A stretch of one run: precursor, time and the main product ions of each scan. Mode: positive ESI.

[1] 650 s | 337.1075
m/z 197.0975 ... 48 | 275.2185 ... 56 | 317.1454 ... 129 | 319.1402 ... 46 | 335.2281 ... 84 | 337.1055 ... 1000

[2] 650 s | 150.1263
m/z 82.9486 ... 118 | 104.0518 ... 67 | 109.0786 ... 64 | 135.1053 ... 72 | 150.1274 ... 1000

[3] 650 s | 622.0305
m/z 249.9134 ... 67 | 340.1159 ... 70 | 373.9599 ... 72 | 477.9984 ... 173 | 540.0098 ... 95 | 573.3671 ... 110 | 581.3693 ... 84 | 619.3735 ... 314 | 620.3975 ... 69 | 622.0318 ... 1000

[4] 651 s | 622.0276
m/z 245.9376 ... 90 | 247.9408 ... 81 | 329.8776 ... 55 | 330.9465 ... 68 | 332.9536 ... 55 | 573.3554 ... 75 | 619.3092 ... 52 | 619.3584 ... 229 | 620.3607 ... 154 | 622.0255 ... 1000

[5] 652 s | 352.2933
m/z 95.0877 ... 94 | 123.1162 ... 99 | 128.1115 ... 87 | 184.0743 ... 1000 | 185.0802 ... 99 | 223.1038 ... 77 | 264.2720 ... 913 | 343.2933 ... 99 | 343.7987 ... 148 | 344.2962 ... 155

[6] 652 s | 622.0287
m/z 243.9115 ... 80 | 245.9181 ... 69 | 264.2690 ... 62 | 494.0052 ... 105 | 516.3257 ... 71 | 540.0176 ... 89 | 619.3715 ... 231 | 619.4285 ... 165 | 620.3594 ... 82 | 622.0293 ... 1000

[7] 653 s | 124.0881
m/z 123.0552 ... 167 | 123.0930 ... 140 | 123.9678 ... 58 | 124.0606 ... 79 | 124.0875 ... 1000

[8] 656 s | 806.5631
m/z 87.0441 ... 92 | 146.9827 ... 109 | 184.0760 ... 1000 | 185.0773 ... 109 | 284.0011 ... 56 | 671.5016 ... 58 | 802.5404 ... 96 | 803.5347 ... 158 | 804.5499 ... 79 | 806.5724 ... 395

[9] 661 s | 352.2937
m/z 124.9996 ... 107 | 153.0186 ... 68 | 184.0755 ... 1000 | 189.0130 ... 79 | 264.1381 ... 73 | 264.2707 ... 582 | 265.2765 ... 73 | 310.3586 ... 73 | 343.2903 ... 308 | 344.2702 ... 88

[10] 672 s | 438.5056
m/z 190.9926 ... 16 | 228.9423 ... 17 | 241.2317 ... 32 | 244.2618 ... 57 | 261.0397 ... 21 | 396.4198 ... 27 | 400.2284 ... 16 | 400.7209 ... 16 | 436.2154 ... 20 | 438.5074 ... 1000

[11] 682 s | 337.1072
m/z 81.0686 ... 94 | 115.0786 ... 71 | 125.0214 ... 65 | 134.9824 ... 94 | 195.1266 ... 81 | 290.2050 ... 74 | 335.1834 ... 65 | 335.2236 ... 97 | 335.3037 ... 78 | 337.1047 ... 1000

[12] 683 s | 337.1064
m/z 86.1067 ... 84 | 101.0633 ... 70 | 219.1758 ... 50 | 228.8946 ... 84 | 249.0336 ... 73 | 294.9296 ... 61 | 335.1268 ... 56 | 335.2264 ... 170 | 335.3024 ... 67 | 337.1069 ... 1000

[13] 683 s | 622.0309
m/z 99.0873 ... 39 | 227.9306 ... 36 | 245.9363 ... 86 | 331.9602 ... 44 | 380.2415 ... 42 | 540.0121 ... 90 | 573.3641 ... 43 | 619.3599 ... 226 | 620.3664 ... 126 | 622.0301 ... 1000

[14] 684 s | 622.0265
m/z 117.0926 ... 72 | 202.9875 ... 68 | 243.1613 ... 77 | 287.9552 ... 82 | 413.9754 ... 67 | 540.0116 ... 108 | 580.7800 ... 71 | 619.3765 ... 437 | 620.3797 ... 180 | 622.0305 ... 1000

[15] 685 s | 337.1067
m/z 81.0708 ... 83 | 227.1330 ... 63 | 251.0897 ... 63 | 264.0627 ... 85 | 290.1465 ... 65 | 297.3465 ... 88 | 321.3159 ... 73 | 329.9648 ... 70 | 335.2190 ... 176 | 337.1072 ... 1000

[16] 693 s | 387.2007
m/z 80.9498 ... 95 | 132.9922 ... 95 | 181.0264 ... 103 | 229.9495 ... 115 | 263.0952 ... 150 | 349.0540 ... 142 | 368.1175 ... 91 | 385.2563 ... 285 | 385.2930 ... 217 | 387.2006 ... 1000

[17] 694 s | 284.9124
m/z 90.9767 ... 532 | 115.9685 ... 520 | 116.9705 ... 506 | 233.9035 ... 480 | 242.2884 ... 649 | 243.8740 ... 584 | 261.8981 ... 584 | 262.8984 ... 649 | 279.9062 ... 1000 | 283.1476 ... 909

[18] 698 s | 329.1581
m/z 135.0038 ... 106 | 162.9054 ... 103 | 209.0794 ... 100 | 230.8878 ... 179 | 249.1224 ... 100 | 258.8858 ... 166 | 263.8863 ... 116 | 270.2799 ... 113 | 281.9038 ... 206 | 329.1609 ... 1000

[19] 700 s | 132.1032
m/z 86.0961 ... 618 | 87.9828 ... 143 | 88.0048 ... 224 | 97.0108 ... 220 | 105.9618 ... 131 | 106.0166 ... 247 | 112.0218 ... 131 | 115.9632 ... 382 | 120.0263 ... 112 | 132.1053 ... 1000

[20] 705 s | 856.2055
m/z 299.0655 ... 362 | 300.0638 ... 307 | 301.0607 ... 270 | 355.0691 ... 235 | 356.0688 ... 365 | 357.0688 ... 400 | 371.0999 ... 331 | 372.1028 ... 250 | 373.0932 ... 282 | 856.2046 ... 1000

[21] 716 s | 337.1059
m/z 79.0558 ... 51 | 172.0040 ... 70 | 185.8919 ... 65 | 223.0970 ... 51 | 240.2362 ... 73 | 270.9830 ... 45 | 296.1595 ... 51 | 335.2309 ... 48 | 335.3091 ... 110 | 337.1049 ... 1000

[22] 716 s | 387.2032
m/z 81.0699 ... 108 | 137.1007 ... 99 | 184.8822 ... 78 | 195.0376 ... 78 | 283.1420 ... 81 | 342.2108 ... 105 | 385.2184 ... 133 | 385.2555 ... 467 | 385.3184 ... 99 | 387.2009 ... 1000

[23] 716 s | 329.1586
m/z 208.9094 ... 106 | 212.8788 ... 118 | 252.7789 ... 149 | 263.8924 ... 231 | 281.9028 ... 247 | 285.9046 ... 141 | 287.3097 ... 106 | 290.8077 ... 220 | 327.2538 ... 114 | 329.1574 ... 1000

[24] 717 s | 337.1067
m/z 174.0665 ... 89 | 201.1278 ... 105 | 225.0849 ... 55 | 226.9461 ... 62 | 245.2194 ... 52 | 254.7703 ... 95 | 270.9741 ... 62 | 321.3097 ... 55 | 335.1931 ... 102 | 337.1057 ... 1000

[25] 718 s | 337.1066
m/z 82.9475 ... 101 | 117.9596 ... 74 | 130.9996 ... 52 | 164.0639 ... 74 | 165.0489 ... 77 | 184.0464 ... 61 | 239.2326 ... 49 | 290.8698 ... 74 | 320.3327 ... 77 | 337.1086 ... 1000

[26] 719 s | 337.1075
m/z 89.0583 ... 134 | 158.9656 ... 85 | 177.0909 ... 114 | 181.0876 ... 78 | 184.0455 ... 75 | 202.9021 ... 56 | 226.9571 ... 88 | 320.2561 ... 78 | 335.2282 ... 69 | 337.1067 ... 1000

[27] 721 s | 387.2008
m/z 87.0547 ... 62 | 90.9806 ... 70 | 135.0044 ... 93 | 172.8772 ... 66 | 257.0775 ... 62 | 385.1956 ... 64 | 385.2540 ... 358 | 385.3034 ... 93 | 385.3591 ... 84 | 387.2043 ... 1000

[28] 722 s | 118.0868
m/z 76.9321 ... 68 | 118.0875 ... 1000

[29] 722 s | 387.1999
m/z 80.9486 ... 142 | 208.9143 ... 83 | 295.1070 ... 106 | 340.3548 ... 86 | 341.1944 ... 316 | 349.2507 ... 142 | 385.1891 ... 83 | 385.2544 ... 590 | 385.3579 ... 83 | 387.2016 ... 1000

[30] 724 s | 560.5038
m/z 117.0934 ... 9 | 190.9039 ... 17 | 226.9536 ... 9 | 256.2279 ... 11 | 281.7468 ... 9 | 369.2178 ... 8 | 474.0450 ... 12 | 515.3224 ... 12 | 537.3271 ... 8 | 560.5010 ... 1000

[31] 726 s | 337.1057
m/z 85.1008 ... 87 | 199.9849 ... 116 | 257.0712 ... 102 | 306.7363 ... 102 | 318.2385 ... 87 | 324.6983 ... 95 | 324.7372 ... 124 | 327.2437 ... 116 | 335.2372 ... 160 | 337.1046 ... 1000

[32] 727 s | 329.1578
m/z 207.0665 ... 120 | 230.9021 ... 170 | 262.8828 ... 116 | 263.1492 ... 124 | 263.8907 ... 220 | 280.9151 ... 116 | 282.2984 ... 124 | 283.1530 ... 301 | 327.2658 ... 139 | 329.1600 ... 1000

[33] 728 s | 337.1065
m/z 97.1003 ... 113 | 133.9757 ... 70 | 135.1140 ... 73 | 143.0548 ... 70 | 194.8658 ... 70 | 249.9846 ... 70 | 293.1288 ... 73 | 317.0046 ... 104 | 318.2315 ... 82 | 337.1091 ... 1000

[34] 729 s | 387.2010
m/z 83.0199 ... 80 | 115.9666 ... 77 | 183.1183 ... 89 | 226.9026 ... 92 | 228.9434 ... 89 | 339.3463 ... 104 | 342.7769 ... 109 | 369.8106 ... 80 | 385.2593 ... 657 | 387.2009 ... 1000

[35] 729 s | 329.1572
m/z 111.1172 ... 98 | 142.9395 ... 88 | 169.0378 ... 85 | 263.8997 ... 110 | 281.9005 ... 110 | 283.9048 ... 91 | 304.9933 ... 91 | 311.2114 ... 98 | 327.2134 ... 110 | 329.1534 ... 1000

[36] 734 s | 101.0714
m/z 91.0028 ... 111 | 101.0715 ... 1000

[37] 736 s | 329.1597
m/z 90.9772 ... 188 | 158.9631 ... 166 | 235.9045 ... 133 | 261.8960 ... 133 | 263.9016 ... 166 | 268.8802 ... 151 | 281.9028 ... 133 | 284.1281 ... 111 | 327.0628 ... 136 | 329.1588 ... 1000

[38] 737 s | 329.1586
m/z 87.0456 ... 89 | 158.9659 ... 156 | 162.9043 ... 79 | 217.8882 ... 68 | 236.8972 ... 75 | 263.8878 ... 179 | 281.9109 ... 158 | 283.0261 ... 70 | 286.9062 ... 138 | 329.1559 ... 1000

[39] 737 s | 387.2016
m/z 90.9802 ... 60 | 119.0915 ... 82 | 295.1966 ... 78 | 333.1553 ... 63 | 341.1886 ... 145 | 379.9202 ... 67 | 385.1909 ... 95 | 385.2563 ... 289 | 385.2889 ... 207 | 387.2004 ... 1000

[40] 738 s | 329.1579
m/z 163.0036 ... 128 | 230.8920 ... 117 | 259.1390 ... 128 | 262.8886 ... 138 | 263.8904 ... 349 | 281.9072 ... 255 | 284.1647 ... 141 | 287.3278 ... 114 | 304.9214 ... 104 | 329.1624 ... 1000

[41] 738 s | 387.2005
m/z 80.9422 ... 72 | 87.0403 ... 100 | 93.0720 ... 69 | 216.9276 ... 66 | 305.9718 ... 87 | 377.2704 ... 87 | 385.1564 ... 87 | 385.2573 ... 471 | 385.2944 ... 141 | 387.1987 ... 1000

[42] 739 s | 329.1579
m/z 158.9611 ... 194 | 239.8950 ... 119 | 240.8785 ... 197 | 253.9177 ... 235 | 263.8887 ... 145 | 281.9010 ... 200 | 283.1502 ... 126 | 304.6805 ... 132 | 327.2508 ... 129 | 329.1582 ... 1000

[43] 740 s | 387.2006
m/z 177.0210 ... 118 | 216.9199 ... 96 | 339.3492 ... 88 | 341.1935 ... 121 | 342.1996 ... 85 | 382.8616 ... 88 | 385.1640 ... 124 | 385.2616 ... 456 | 385.2884 ... 330 | 387.1978 ... 1000

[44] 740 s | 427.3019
m/z 137.0989 ... 90 | 256.8225 ... 125 | 388.7657 ... 95 | 411.1561 ... 92 | 424.4495 ... 280 | 425.2383 ... 141 | 425.2886 ... 101 | 425.3247 ... 128 | 425.4571 ... 576 | 427.3073 ... 1000

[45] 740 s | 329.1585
m/z 164.0909 ... 75 | 212.8816 ... 77 | 227.9017 ... 225 | 262.8954 ... 115 | 263.8785 ... 86 | 280.9128 ... 70 | 281.9066 ... 104 | 283.1623 ... 90 | 286.3086 ... 79 | 329.1568 ... 1000

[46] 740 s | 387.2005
m/z 80.9520 ... 93 | 158.9620 ... 59 | 174.9695 ... 54 | 295.9240 ... 61 | 322.3022 ... 50 | 341.1949 ... 63 | 385.2180 ... 45 | 385.2581 ... 219 | 385.2984 ... 115 | 387.2016 ... 1000

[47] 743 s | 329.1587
m/z 90.9755 ... 527 | 158.0133 ... 248 | 164.0795 ... 186 | 258.9325 ... 209 | 261.8971 ... 302 | 263.8942 ... 302 | 281.9061 ... 1000 | 281.9487 ... 202 | 283.1519 ... 326 | 288.9094 ... 248

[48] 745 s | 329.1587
m/z 115.9668 ... 118 | 134.9981 ... 71 | 149.0732 ... 90 | 158.9637 ... 71 | 240.8683 ... 69 | 263.8918 ... 182 | 281.8982 ... 150 | 283.1563 ... 86 | 327.2458 ... 75 | 329.1581 ... 1000

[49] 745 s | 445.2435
m/z 80.9470 ... 85 | 160.0344 ... 83 | 339.1317 ... 78 | 357.2050 ... 78 | 399.2383 ... 90 | 428.3567 ... 71 | 442.9666 ... 76 | 443.3047 ... 194 | 443.3339 ... 313 | 445.2428 ... 1000

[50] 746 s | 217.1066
m/z 124.9671 ... 57 | 151.9454 ... 81 | 158.9614 ... 66 | 163.9802 ... 66 | 169.9550 ... 128 | 171.9476 ... 96 | 174.9550 ... 104 | 190.1354 ... 96 | 192.9661 ... 113 | 217.1054 ... 1000

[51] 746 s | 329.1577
m/z 90.9795 ... 162 | 149.0551 ... 87 | 191.1392 ... 123 | 212.0243 ... 75 | 244.8859 ... 144 | 263.8884 ... 186 | 281.9040 ... 138 | 283.1567 ... 213 | 286.9073 ... 114 | 329.1573 ... 1000

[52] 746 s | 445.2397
m/z 210.9501 ... 51 | 280.0651 ... 42 | 348.1693 ... 77 | 353.2326 ... 60 | 385.1249 ... 54 | 399.2310 ... 54 | 400.2480 ... 63 | 443.2918 ... 61 | 443.3415 ... 181 | 445.2433 ... 1000

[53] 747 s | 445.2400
m/z 135.0044 ... 47 | 169.0193 ... 51 | 183.0655 ... 44 | 184.8876 ... 54 | 221.1588 ... 44 | 254.0726 ... 53 | 380.2175 ... 46 | 399.2432 ... 144 | 443.3315 ... 102 | 445.2415 ... 1000

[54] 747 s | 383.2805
m/z 80.9476 ... 87 | 95.0883 ... 95 | 149.0603 ... 99 | 192.9073 ... 91 | 216.9240 ... 209 | 291.7553 ... 87 | 338.3389 ... 99 | 341.1872 ... 87 | 381.2456 ... 171 | 383.2806 ... 1000

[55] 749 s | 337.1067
m/z 130.9999 ... 94 | 139.1555 ... 77 | 142.1214 ... 74 | 155.0013 ... 135 | 190.8989 ... 71 | 249.1937 ... 90 | 274.9716 ... 77 | 285.2595 ... 68 | 296.8735 ... 84 | 337.1068 ... 1000

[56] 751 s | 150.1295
m/z 80.9513 ... 107 | 104.0521 ... 53 | 112.0586 ... 87 | 122.0964 ... 83 | 124.0838 ... 57 | 135.0988 ... 153 | 150.1291 ... 1000

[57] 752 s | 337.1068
m/z 90.9726 ... 48 | 91.0553 ... 67 | 190.9058 ... 82 | 218.9194 ... 46 | 269.8702 ... 42 | 278.9163 ... 55 | 335.1259 ... 63 | 335.1749 ... 44 | 335.3007 ... 38 | 337.1047 ... 1000

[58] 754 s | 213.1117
m/z 106.0676 ... 65 | 119.0870 ... 65 | 130.0887 ... 1000 | 131.0846 ... 72 | 148.0332 ... 65 | 159.1012 ... 86 | 172.0789 ... 86 | 188.9735 ... 120 | 198.0654 ... 113 | 213.1114 ... 733

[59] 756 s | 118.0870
m/z 93.9545 ... 68 | 118.0878 ... 1000

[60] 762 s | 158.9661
m/z 90.9523 ... 157 | 90.9767 ... 1000 | 129.0922 ... 45 | 145.0805 ... 112

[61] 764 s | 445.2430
m/z 80.9509 ... 71 | 216.9112 ... 77 | 296.1386 ... 67 | 339.1801 ... 65 | 341.1951 ... 146 | 363.0047 ... 73 | 443.2608 ... 61 | 443.2952 ... 91 | 443.3316 ... 141 | 445.2430 ... 1000

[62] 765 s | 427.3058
m/z 103.0864 ... 96 | 138.0972 ... 78 | 204.0221 ... 103 | 204.9766 ... 85 | 223.0284 ... 98 | 226.9576 ... 75 | 227.0266 ... 98 | 242.8325 ... 70 | 334.8042 ... 85 | 427.3046 ... 1000

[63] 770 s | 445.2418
m/z 82.9460 ... 50 | 140.9834 ... 71 | 175.0408 ... 58 | 216.9257 ... 73 | 342.1856 ... 51 | 399.2343 ... 137 | 400.2303 ... 55 | 443.0046 ... 71 | 443.3292 ... 177 | 445.2435 ... 1000

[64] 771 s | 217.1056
m/z 80.9479 ... 406 | 160.0357 ... 124 | 174.9484 ... 79 | 176.9520 ... 124 | 198.0362 ... 139 | 200.9574 ... 139 | 217.1050 ... 1000

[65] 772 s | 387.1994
m/z 138.9105 ... 80 | 140.0706 ... 149 | 142.0708 ... 82 | 170.9993 ... 64 | 292.6906 ... 90 | 341.1793 ... 75 | 385.2255 ... 108 | 385.2528 ... 355 | 385.2933 ... 129 | 387.1983 ... 1000

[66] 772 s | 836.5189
m/z 167.9837 ... 87 | 184.0758 ... 185 | 373.2086 ... 84 | 487.2195 ... 60 | 508.2837 ... 49 | 509.2070 ... 60 | 552.2437 ... 69 | 649.5124 ... 109 | 832.5920 ... 56 | 836.5189 ... 1000

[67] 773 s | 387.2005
m/z 218.8520 ... 46 | 220.8461 ... 41 | 239.1538 ... 71 | 252.8770 ... 56 | 286.0057 ... 48 | 341.1642 ... 51 | 385.2103 ... 71 | 385.2617 ... 372 | 385.2972 ... 79 | 387.2033 ... 1000

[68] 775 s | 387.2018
m/z 218.9237 ... 112 | 219.0368 ... 137 | 260.7354 ... 195 | 262.9023 ... 112 | 283.1435 ... 98 | 321.0138 ... 161 | 325.1830 ... 132 | 340.9403 ... 122 | 341.1933 ... 561 | 385.2633 ... 1000

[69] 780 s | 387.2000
m/z 80.9477 ... 43 | 168.0286 ... 46 | 216.9257 ... 44 | 275.2993 ... 56 | 306.9536 ... 44 | 341.2028 ... 145 | 342.2076 ... 55 | 385.2630 ... 210 | 385.2935 ... 244 | 387.1984 ... 1000

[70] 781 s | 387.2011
m/z 80.9481 ... 96 | 115.9670 ... 48 | 135.0030 ... 70 | 188.9079 ... 44 | 290.1353 ... 46 | 341.1897 ... 81 | 353.1836 ... 61 | 385.2632 ... 347 | 385.2913 ... 254 | 387.2004 ... 1000

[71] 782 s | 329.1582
m/z 80.9503 ... 83 | 135.0041 ... 132 | 159.0787 ... 57 | 160.0356 ... 103 | 216.9105 ... 69 | 231.8735 ... 69 | 263.8857 ... 83 | 265.9024 ... 83 | 283.1547 ... 95 | 329.1582 ... 1000

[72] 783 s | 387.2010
m/z 90.9786 ... 87 | 115.9616 ... 125 | 219.0631 ... 61 | 283.1532 ... 111 | 310.8150 ... 92 | 341.1918 ... 71 | 341.2194 ... 73 | 372.2221 ... 66 | 385.2635 ... 701 | 387.1989 ... 1000

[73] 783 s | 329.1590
m/z 80.9502 ... 102 | 90.9779 ... 219 | 158.9592 ... 98 | 162.9971 ... 111 | 240.8775 ... 133 | 263.8878 ... 117 | 281.8748 ... 121 | 281.8984 ... 181 | 283.1523 ... 200 | 329.1601 ... 1000

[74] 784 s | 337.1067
m/z 151.9794 ... 126 | 184.8912 ... 145 | 201.1584 ... 122 | 289.2112 ... 122 | 292.2276 ... 122 | 313.2770 ... 122 | 322.3326 ... 145 | 335.2141 ... 126 | 335.2508 ... 79 | 337.1057 ... 1000

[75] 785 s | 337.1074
m/z 141.1634 ... 65 | 154.9983 ... 65 | 200.8641 ... 59 | 215.0160 ... 62 | 250.2530 ... 59 | 270.9807 ... 59 | 276.1344 ... 76 | 322.1853 ... 56 | 335.2193 ... 259 | 337.1059 ... 1000

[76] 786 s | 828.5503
m/z 146.9818 ... 234 | 184.0742 ... 125 | 588.5276 ... 56 | 589.5345 ... 74 | 645.4922 ... 365 | 646.4949 ... 92 | 769.4869 ... 232 | 770.4832 ... 72 | 825.4838 ... 92 | 828.5475 ... 1000

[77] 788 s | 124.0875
m/z 82.9578 ... 19 | 124.0877 ... 1000

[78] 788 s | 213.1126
m/z 97.0897 ... 97 | 130.0861 ... 688 | 131.0933 ... 76 | 176.0298 ... 59 | 213.1105 ... 1000

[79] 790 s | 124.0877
m/z 84.0557 ... 14 | 121.0191 ... 15 | 124.0875 ... 1000

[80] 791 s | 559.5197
m/z 87.0463 ... 41 | 172.0378 ... 19 | 215.1972 ... 15 | 469.3123 ... 19 | 515.3237 ... 16 | 543.5034 ... 21 | 556.3931 ... 25 | 557.3569 ... 20 | 557.3954 ... 31 | 559.5191 ... 1000

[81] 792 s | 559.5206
m/z 87.0453 ... 21 | 320.9598 ... 13 | 445.1973 ... 14 | 503.1389 ... 13 | 543.7609 ... 13 | 555.8334 ... 13 | 556.4172 ... 15 | 556.9055 ... 18 | 557.3818 ... 13 | 559.5197 ... 1000

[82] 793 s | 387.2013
m/z 184.8949 ... 119 | 216.9256 ... 114 | 252.9760 ... 85 | 270.9743 ... 92 | 341.0989 ... 80 | 341.1954 ... 129 | 342.7837 ... 90 | 385.2515 ... 202 | 385.2775 ... 266 | 387.1988 ... 1000

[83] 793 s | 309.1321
m/z 82.9447 ... 91 | 97.0783 ... 106 | 135.0011 ... 201 | 137.0916 ... 91 | 158.9642 ... 163 | 173.0849 ... 99 | 193.0872 ... 148 | 237.1130 ... 76 | 307.1950 ... 197 | 309.1332 ... 1000

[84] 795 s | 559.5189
m/z 90.9774 ... 13 | 224.9350 ... 12 | 320.9995 ... 21 | 408.9962 ... 15 | 457.2775 ... 16 | 549.7594 ... 14 | 555.1501 ... 13 | 556.3806 ... 28 | 557.2961 ... 14 | 559.5175 ... 1000

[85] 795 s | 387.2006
m/z 89.0600 ... 64 | 95.0890 ... 76 | 216.9304 ... 136 | 318.9863 ... 67 | 341.1627 ... 93 | 341.1987 ... 245 | 342.2022 ... 64 | 351.1389 ... 79 | 385.2620 ... 560 | 387.2012 ... 1000

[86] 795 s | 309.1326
m/z 90.9763 ... 73 | 140.0653 ... 77 | 150.9319 ... 85 | 193.1926 ... 127 | 210.1895 ... 185 | 226.9417 ... 104 | 286.9489 ... 88 | 307.1154 ... 92 | 307.3036 ... 81 | 309.1284 ... 1000

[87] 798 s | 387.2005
m/z 80.9475 ... 42 | 82.9445 ... 87 | 176.0653 ... 51 | 216.9184 ... 55 | 218.9235 ... 44 | 223.8971 ... 87 | 341.9647 ... 63 | 385.2531 ... 260 | 385.2951 ... 241 | 387.2020 ... 1000

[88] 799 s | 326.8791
m/z 90.9773 ... 767 | 101.0707 ... 242 | 158.9641 ... 1000 | 216.9217 ... 267 | 225.1058 ... 258 | 243.8846 ... 250 | 261.8997 ... 833 | 263.8860 ... 450 | 279.9129 ... 542 | 325.1443 ... 325

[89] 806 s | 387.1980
m/z 80.9473 ... 79 | 135.0069 ... 47 | 162.9828 ... 53 | 216.9273 ... 125 | 218.9273 ... 81 | 341.1880 ... 101 | 380.0122 ... 49 | 385.2589 ... 506 | 385.2948 ... 206 | 387.1994 ... 1000

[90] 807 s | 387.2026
m/z 82.9455 ... 62 | 158.9673 ... 57 | 216.9216 ... 64 | 260.9528 ... 47 | 263.1319 ... 47 | 341.1978 ... 82 | 382.9901 ... 66 | 385.2020 ... 49 | 385.2616 ... 214 | 387.2037 ... 1000

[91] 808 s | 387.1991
m/z 82.9456 ... 68 | 90.9819 ... 112 | 95.0901 ... 66 | 216.9758 ... 76 | 270.8785 ... 83 | 283.1484 ... 99 | 339.3407 ... 66 | 341.1915 ... 136 | 385.2548 ... 444 | 387.2002 ... 1000

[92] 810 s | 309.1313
m/z 90.9790 ... 186 | 243.1211 ... 55 | 251.1127 ... 91 | 254.1139 ... 153 | 291.1413 ... 55 | 291.2902 ... 58 | 307.1470 ... 58 | 309.1340 ... 1000

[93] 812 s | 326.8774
m/z 90.9775 ... 1000 | 158.9650 ... 978 | 190.9010 ... 231 | 217.8916 ... 156 | 261.8956 ... 471 | 262.9001 ... 258 | 279.9050 ... 236 | 284.9053 ... 213 | 325.1021 ... 280 | 325.1980 ... 204

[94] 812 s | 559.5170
m/z 90.9789 ... 28 | 158.9637 ... 23 | 216.9249 ... 19 | 285.8886 ... 26 | 362.8917 ... 19 | 403.4401 ... 21 | 515.3177 ... 29 | 557.5139 ... 33 | 557.6088 ... 21 | 559.5188 ... 1000

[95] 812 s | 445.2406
m/z 132.9941 ... 49 | 191.9081 ... 42 | 216.9230 ... 112 | 239.1022 ... 42 | 268.3009 ... 49 | 381.9696 ... 77 | 399.2372 ... 98 | 443.2985 ... 122 | 443.3412 ... 66 | 445.2398 ... 1000

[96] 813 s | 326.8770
m/z 90.9772 ... 1000 | 158.9639 ... 454 | 233.9039 ... 256 | 235.8952 ... 150 | 243.8799 ... 234 | 261.9012 ... 339 | 263.8893 ... 256 | 265.8922 ... 211 | 279.9101 ... 392 | 325.1764 ... 172

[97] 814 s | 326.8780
m/z 90.9783 ... 593 | 118.9728 ... 156 | 158.9656 ... 1000 | 160.9364 ... 195 | 198.1364 ... 130 | 233.9082 ... 182 | 238.9332 ... 147 | 261.8921 ... 299 | 263.8918 ... 273 | 325.3218 ... 134

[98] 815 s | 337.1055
m/z 80.9486 ... 109 | 115.9672 ... 120 | 135.0007 ... 109 | 202.9882 ... 142 | 206.1643 ... 142 | 236.1649 ... 105 | 294.1372 ... 113 | 296.3327 ... 109 | 335.2145 ... 229 | 337.1038 ... 1000

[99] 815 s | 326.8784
m/z 90.9769 ... 1000 | 158.9640 ... 893 | 228.8968 ... 321 | 243.8927 ... 420 | 251.9217 ... 344 | 253.9071 ... 344 | 262.9035 ... 275 | 263.8957 ... 389 | 279.9089 ... 840 | 325.2100 ... 313

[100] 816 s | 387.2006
m/z 80.9494 ... 111 | 90.9788 ... 99 | 121.1031 ... 88 | 148.9326 ... 63 | 283.1540 ... 69 | 341.1988 ... 107 | 342.2011 ... 73 | 385.2594 ... 528 | 385.2956 ... 161 | 387.2017 ... 1000

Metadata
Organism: Mus musculus
Acquired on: Bruker impact HD (Q-TOF)
Material: fetal brain
Time: embryonic day 17.5
Study: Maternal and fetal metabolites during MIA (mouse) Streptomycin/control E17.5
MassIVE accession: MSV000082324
